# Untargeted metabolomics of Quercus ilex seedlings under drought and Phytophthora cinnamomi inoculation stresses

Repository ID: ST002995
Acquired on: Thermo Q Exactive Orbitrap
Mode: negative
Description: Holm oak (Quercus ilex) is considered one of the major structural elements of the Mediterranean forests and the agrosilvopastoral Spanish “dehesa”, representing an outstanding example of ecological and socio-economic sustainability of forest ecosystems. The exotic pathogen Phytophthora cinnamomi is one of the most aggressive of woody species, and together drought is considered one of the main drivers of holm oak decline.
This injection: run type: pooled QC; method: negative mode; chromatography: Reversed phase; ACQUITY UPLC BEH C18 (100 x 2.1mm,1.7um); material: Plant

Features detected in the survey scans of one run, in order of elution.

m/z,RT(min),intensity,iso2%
441.1761,5.89,8.1e5,-
629.1141,5.90,5.2e6,9
461.1639,5.90,4.8e6,-
577.1894,5.90,4.3e6,-
539.2338,5.90,1.9e6,-
743.1070,5.90,1.5e6,-
461.2023,5.90,9.1e5,-
627.1381,5.90,8.7e5,-
567.2652,5.90,9.7e6,6
473.1655,5.90,1.6e6,-
695.5068,5.90,1.1e6,-
645.1769,5.90,8.0e5,-
697.0799,5.91,1.4e6,-
621.0852,5.91,1.3e6,-
547.2385,5.91,1.1e6,-
713.0964,5.91,5.1e6,10
547.1783,5.91,2.4e6,-
547.0701,5.91,2.0e6,-
501.0648,5.91,1.2e6,-
597.0883,5.91,9.1e5,-
635.0806,5.92,1.2e6,39
661.1944,5.92,8.4e5,-
391.1607,5.92,3.3e6,-
563.1950,5.92,8.8e5,-
593.2080,5.93,3.6e6,-
372.2499,5.93,2.3e6,-
207.0660,5.93,1.3e6,-
435.2235,5.94,1.7e6,-
567.2079,5.94,1.6e6,-
136.9912,5.94,9.9e5,-
589.2289,5.94,1.7e6,-
440.2373,5.94,1.3e6,-
503.2111,5.94,8.2e5,-
525.1604,5.94,7.8e5,-
603.2442,5.95,3.6e6,-
361.1500,5.95,2.1e6,-
597.2759,5.95,3.2e6,7
467.1766,5.95,2.7e6,-
443.1688,5.96,9.1e5,-
625.2132,5.96,1.6e6,-
604.2477,5.96,1.3e6,-
505.1692,5.96,1.1e6,-
579.2647,5.96,9.3e5,-
445.1687,5.97,4.0e6,-
521.1844,5.97,4.0e6,-
419.1344,5.97,2.5e6,-
499.2018,5.97,9.1e5,-
471.1657,5.97,8.8e5,-
393.1554,5.97,8.1e5,-
583.1662,5.97,3.1e6,6
533.1270,5.97,3.0e6,5
537.1608,5.97,9.9e5,-
477.1397,5.97,9.6e5,-
651.1536,5.97,7.7e5,-
473.1298,5.98,2.2e6,-
112.4191,5.98,8.4e5,-
511.2393,5.98,4.2e6,6
173.0817,5.99,1.5e6,-
131.0711,5.99,1.4e6,-
423.2961,5.99,8.5e5,-
497.2238,5.99,8.4e5,-
417.1400,5.99,1.1e6,-
525.2183,5.99,8.7e5,-
331.1394,5.99,8.2e5,-
549.1009,6.00,6.3e6,5
591.1504,6.00,5.1e6,8
431.1919,6.00,4.3e6,-
471.1867,6.00,3.3e6,-
539.1740,6.00,2.0e6,-
579.2271,6.00,1.3e6,-
403.1605,6.00,1.3e6,-
503.0963,6.00,7.9e5,-
523.2389,6.01,4.8e6,5
319.1394,6.01,4.3e6,-
517.1898,6.01,3.6e6,-
547.1791,6.01,2.0e6,-
537.2183,6.01,1.4e6,-
563.1936,6.01,1.1e6,-
579.1117,6.01,1.0e6,-
585.1775,6.01,8.4e5,-
465.1186,6.01,1.2e6,-
499.1798,6.02,3.0e6,-
345.1550,6.02,2.4e6,-
551.2129,6.02,1.1e6,-
423.1505,6.02,4.8e6,6
519.1710,6.02,2.9e6,26
423.1786,6.02,1.1e6,27
587.1584,6.02,9.5e5,-
615.2260,6.02,9.3e5,-
113.5561,6.02,8.8e5,-
503.1402,6.03,3.4e6,-
547.2388,6.03,2.8e6,-
112.9818,6.03,2.5e6,-
485.1792,6.03,1.6e6,-
501.1953,6.04,9.5e6,4
447.1869,6.04,3.6e6,-
447.0929,6.04,4.1e6,5
511.1445,6.04,9.3e5,-
637.2107,6.05,1.2e6,-
678.4050,6.05,7.5e6,7
